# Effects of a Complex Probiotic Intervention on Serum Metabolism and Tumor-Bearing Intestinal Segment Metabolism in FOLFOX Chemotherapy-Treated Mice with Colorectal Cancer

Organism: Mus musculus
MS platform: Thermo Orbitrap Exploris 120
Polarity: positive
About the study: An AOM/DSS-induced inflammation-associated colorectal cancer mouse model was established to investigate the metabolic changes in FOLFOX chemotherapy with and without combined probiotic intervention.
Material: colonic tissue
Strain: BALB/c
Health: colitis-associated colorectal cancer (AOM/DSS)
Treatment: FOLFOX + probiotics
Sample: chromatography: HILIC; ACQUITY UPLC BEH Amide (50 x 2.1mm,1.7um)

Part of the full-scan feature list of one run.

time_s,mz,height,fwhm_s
230,370.984,3.7e5,5
230,178.993,3.4e5,8
230,257.125,3.2e5,11
230,473.247,2.7e5,3
230,142.948,2.2e5,14
230,740.878,2.1e5,3
230,416.225,2.1e5,3
231,199.991,1.1e6,8
231,162.076,8.2e5,3
231,417.271,5.6e5,3
231,215.964,4.3e5,9
231,324.097,4.2e5,3
231,218.125,3.6e5,3
231,297.968,3.2e5,8
231,238.017,2.1e5,9
231,262.987,2.1e5,6
231,302.135,2.0e5,3
231,579.287,1.9e5,3
231,165.066,1.8e5,34
231,231.134,1.8e5,3
232,276.166,1.8e6,5
232,331.209,1.7e6,4
232,220.118,1.2e6,3
232,430.205,1.2e6,4
232,264.061,8.1e5,3
232,258.145,6.8e5,3
232,303.130,4.8e5,3
232,487.263,3.6e5,3
232,156.102,3.1e5,3
232,615.321,2.8e5,3
232,284.968,2.0e5,9
232,276.155,2.0e6,3
232,72.081,1.2e6,32
232,219.097,1.0e6,3
232,172.072,8.2e5,3
232,235.129,5.4e5,6
232,107.967,5.4e5,12
232,270.145,4.7e5,16
232,402.209,3.4e5,3
232,288.105,3.2e5,3
232,370.052,2.3e5,6
232,352.055,2.0e5,9
233,348.070,9.9e5,5
233,306.155,9.2e5,3
233,266.123,9.1e5,5
233,129.102,4.7e5,40
233,310.087,2.0e5,4
233,413.203,1.9e5,3
234,272.172,7.3e5,6
234,330.073,4.2e5,10
234,446.236,2.2e5,3
234,128.953,4.4e5,12
234,436.243,4.3e5,6
234,256.094,3.2e5,5
234,144.927,2.9e5,9
234,192.098,2.1e5,12
235,235.092,7.1e5,3
235,191.139,2.9e5,16
235,140.118,2.9e5,17
235,302.146,2.5e5,3
235,316.150,2.4e5,3
235,247.004,1.8e5,9
236,285.119,2.8e6,6
236,241.129,2.1e6,4
236,243.109,1.1e6,4
236,89.107,1.0e6,17
236,276.119,8.8e5,3
236,217.082,5.7e5,3
236,334.172,3.5e5,4
236,272.975,3.4e5,5
236,389.178,3.3e5,3
236,284.085,2.9e5,6
236,298.101,2.7e5,3
236,221.077,2.6e5,3
236,598.306,2.6e5,6
236,282.035,2.3e5,4
236,474.268,2.2e5,3
236,247.129,2.0e5,3
236,388.231,2.0e5,7
237,290.207,1.8e6,4
237,249.119,1.0e6,4
237,355.092,9.0e5,4
237,545.287,6.7e5,4
237,181.028,4.9e5,32
237,342.166,4.4e5,4
237,377.074,4.2e5,3
237,331.111,3.8e5,4
237,231.108,3.7e5,5
237,272.124,3.3e5,3
237,343.234,2.9e5,6
237,309.129,2.6e5,4
237,347.086,2.0e5,3
237,120.081,2.0e5,16
237,165.051,1.1e6,15
237,345.084,1.0e6,4
237,314.123,8.7e5,4
237,343.209,6.9e5,5
237,177.033,6.8e5,5
237,203.150,6.7e5,29
237,140.002,5.8e5,15
237,286.140,5.4e5,4
237,447.220,5.4e5,4
237,300.155,5.4e5,5
237,417.209,4.0e5,3
237,391.194,3.5e5,4
237,302.985,3.5e5,5
237,210.133,3.4e5,5
237,367.066,3.3e5,4
237,322.070,3.0e5,8
237,78.956,2.1e5,12
237,323.102,2.0e5,4
237,361.058,2.0e5,4
237,134.966,1.9e5,8
238,231.097,2.8e6,4
238,262.176,1.4e6,4
238,306.076,1.2e6,5
238,110.071,9.4e5,16
238,271.104,8.4e5,4
238,122.081,8.3e5,15
238,157.083,7.9e5,14
238,430.704,7.0e5,3
238,427.205,4.8e5,3
238,302.135,3.0e5,3
238,133.097,2.6e5,5
238,124.024,2.5e5,30
238,130.159,2.1e5,69
238,163.050,2.0e5,17
238,373.220,2.0e5,4
239,229.118,1.9e6,3
239,205.082,1.9e6,4
239,144.982,1.3e6,19
239,367.198,1.0e6,6
239,303.130,1.0e6,4
239,164.920,6.9e5,3
239,374.203,6.1e5,2
239,274.103,5.9e5,3
239,266.160,5.1e5,4
239,180.894,4.0e5,2
239,245.124,3.9e5,3
239,347.204,2.8e5,8
239,288.130,2.8e5,4
239,227.064,2.5e5,3
239,350.184,2.0e5,6
239,270.070,2.0e5,2
239,411.224,1.9e5,5
239,341.182,1.9e5,9
239,275.135,7.9e5,2
239,244.093,2.9e5,4
239,306.130,2.6e5,4
239,248.088,2.5e5,3
241,248.022,1.4e6,3
241,144.982,1.3e6,34
241,133.028,9.2e5,3
241,137.983,6.0e5,4
241,252.977,5.2e5,3
241,367.971,3.0e5,3
241,482.965,3.0e5,3
241,597.959,2.5e5,3
241,235.950,2.5e5,3
242,565.139,5.9e5,3
242,293.098,1.4e6,3
242,262.888,1.1e6,4
242,278.862,8.3e5,4
242,158.912,7.0e5,6
242,204.087,5.9e5,3
242,381.116,3.5e5,3
242,412.113,2.8e5,2
242,202.997,2.7e5,6
242,398.812,2.7e5,3
242,382.837,2.7e5,3
242,191.066,2.6e5,4
242,608.089,2.6e5,3
242,294.836,2.5e5,4
242,186.076,2.3e5,2
242,218.975,2.3e5,6
242,289.114,2.3e5,4
242,240.906,1.8e5,4
243,262.103,2.2e6,3
243,235.092,1.8e6,3
243,142.938,1.5e6,4
243,177.123,8.2e5,18
243,226.084,6.5e5,5
243,164.920,6.1e5,4
243,247.129,5.3e5,6
243,272.088,3.6e5,3
243,346.172,2.3e5,3
243,219.097,2.2e5,3
243,249.108,1.9e5,5
243,298.101,1.8e5,3
244,308.091,2.8e6,12
244,130.050,2.8e6,10
244,114.066,2.6e6,34
244,116.070,2.1e6,34
244,363.188,2.0e6,3
244,154.074,1.3e6,8
244,120.065,8.9e5,25
244,418.205,8.6e5,3
244,300.203,8.4e5,6
244,430.193,7.2e5,3
244,176.103,5.4e5,9
244,488.236,5.0e5,3
244,397.208,4.9e5,5
244,404.168,4.4e5,3
244,157.083,4.3e5,8
244,414.246,4.3e5,4
244,278.160,3.8e5,3
244,433.205,3.4e5,3
244,180.894,3.3e5,5
244,241.031,3.2e5,25
244,166.086,3.1e5,53
244,332.157,3.0e5,5
244,70.065,2.6e5,17
244,397.165,2.5e5,9
244,159.076,2.4e5,9
244,879.419,2.1e5,3
244,255.098,1.9e5,16
244,391.194,1.9e5,3
244,289.162,1.6e6,5
244,276.192,9.9e5,3
244,203.103,7.0e5,4
244,261.119,4.7e5,3
244,221.113,4.6e5,4
244,351.159,4.5e5,7
244,426.048,3.6e5,6
244,411.746,3.5e5,5
244,388.231,3.0e5,6
244,156.964,2.1e5,5
244,124.024,2.1e5,27
244,224.103,2.0e5,9
245,246.156,1.9e6,7
245,292.114,8.7e5,4
245,285.119,6.0e5,10
245,335.074,5.9e5,3
245,91.050,5.6e5,17
245,370.052,5.3e5,5
245,329.157,3.5e5,4
245,359.156,3.3e5,3
245,271.104,3.0e5,8
245,359.204,2.8e5,8
245,276.167,2.5e5,8
245,330.073,2.3e5,16
246,324.059,8.5e5,5
246,346.041,4.2e5,5
246,214.969,4.0e5,5
246,418.242,2.1e5,6
246,230.943,1.9e5,4
246,170.092,1.4e6,23
246,112.087,1.3e6,16
246,405.198,1.2e6,3
246,341.096,1.1e6,3
246,319.114,9.7e5,3
246,213.098,2.9e5,20
246,336.140,2.2e5,6
246,333.141,2.0e5,4
246,358.122,1.8e5,5
246,416.251,1.8e5,6
247,246.108,1.3e6,4
247,250.645,7.2e5,4
247,89.107,5.9e5,21
247,416.225,5.5e5,4
247,126.102,3.7e5,25
247,361.183,2.8e5,5
247,112.050,2.6e5,23
247,633.332,2.2e5,5
247,460.252,2.2e5,5
247,333.188,1.9e5,6
248,180.088,2.2e6,3
248,212.043,1.3e6,3
248,248.160,7.4e5,5
248,233.113,5.9e5,4
248,289.187,3.9e5,4
248,626.308,3.4e5,3
248,347.167,2.8e5,4
248,627.176,2.7e5,3
248,550.128,2.4e5,4
248,163.050,2.0e5,29
248,211.192,1.8e5,23
249,563.230,1.9e6,3
249,584.159,1.8e6,3
249,546.203,1.6e6,3
249,262.151,1.3e6,8
249,568.140,1.1e6,4
249,475.263,6.0e5,3
249,274.990,5.3e5,9
249,345.213,4.2e5,6
249,143.081,3.9e5,24
249,590.121,3.1e5,4
249,238.135,2.5e5,3
249,84.081,2.3e5,23
249,273.119,2.2e5,5
249,157.074,1.9e5,23
249,428.262,1.9e5,6
249,290.146,2.6e6,3
249,315.080,1.9e6,3
249,291.082,1.7e6,3
249,329.038,1.6e6,3
249,489.115,1.4e6,3
249,293.098,4.2e5,3
249,290.964,3.1e5,9
249,432.221,3.0e5,3
249,331.045,2.4e5,4
249,364.065,2.2e5,8
249,400.230,2.0e5,11
250,140.002,5.1e5,28
250,404.226,4.6e5,8
250,238.038,2.6e5,3
250,420.163,2.6e5,3
250,182.058,2.4e5,4
250,184.959,2.0e5,8
250,342.166,2.0e5,7
250,270.169,1.9e5,8
251,261.156,2.8e6,3
251,339.097,1.4e6,3
251,361.079,1.2e6,3
251,110.071,1.0e6,23
251,188.176,1.0e6,22
251,345.071,9.9e5,6
251,174.135,9.0e5,7
251,377.053,4.2e5,3
251,363.082,3.0e5,6
251,374.215,1.0e6,11
251,447.068,5.4e5,3
251,343.234,5.3e5,7
251,204.087,4.8e5,6
251,357.225,2.9e5,10
251,544.284,2.7e5,4
252,356.076,8.7e5,3
252,428.177,3.7e5,4
252,450.159,3.4e5,4
252,378.058,3.0e5,3
252,323.169,2.3e5,4
253,349.055,5.8e5,6
253,371.037,2.7e5,6
253,390.211,2.6e5,9
253,331.198,2.4e5,6
253,275.171,1.3e6,4
253,157.080,1.2e6,23
253,308.102,8.5e5,4
253,259.093,5.2e5,2
253,407.229,3.2e5,6
253,340.020,2.0e5,6
253,107.967,1.9e5,21
254,284.053,1.1e6,5
254,343.209,1.0e6,12
254,324.046,7.4e5,7
254,72.081,7.0e5,23
254,375.199,5.3e5,3
254,302.064,4.6e5,5
254,146.165,4.4e5,19
254,191.139,3.2e5,22
254,531.293,2.7e5,4
255,289.162,2.1e6,4
255,140.093,5.5e5,9
255,361.183,3.0e5,5
255,315.172,2.5e5,6
256,263.087,8.0e5,6
256,374.156,5.2e5,3
256,397.256,5.1e5,5
256,245.077,4.6e5,3
256,156.149,3.2e5,23
256,653.112,2.5e5,3
256,503.258,2.3e5,3
256,299.085,1.8e6,3
256,484.117,6.8e5,3
256,315.059,6.1e5,3
256,346.208,4.4e5,8
256,321.067,3.6e5,3
256,319.161,2.0e5,4
257,290.146,2.8e6,3
257,272.172,2.7e6,5
257,428.037,2.6e6,5
257,450.019,6.4e5,5
257,314.121,6.0e5,6
257,262.140,4.7e5,8
257,249.072,4.3e5,4
257,246.181,3.5e5,6
257,690.354,3.2e5,4
257,243.151,3.0e5,38
257,482.198,2.4e5,5
257,120.081,2.4e5,25
257,289.125,2.4e5,22
257,471.267,2.0e5,11
257,345.680,1.9e5,4
257,504.181,1.9e5,4
258,276.155,2.6e6,4
258,208.118,3.5e5,52
258,334.125,3.0e5,4
258,487.255,1.8e5,3
258,340.081,1.8e5,4
258,324.059,1.0e6,5
258,200.953,5.4e5,5
258,346.041,3.8e5,5
258,216.927,2.7e5,4
258,480.280,2.4e5,3
258,320.109,1.8e5,4
259,223.075,2.4e5,17
260,204.134,1.7e6,6
260,122.081,1.0e6,32
260,574.809,8.1e5,4
260,219.005,4.8e5,4
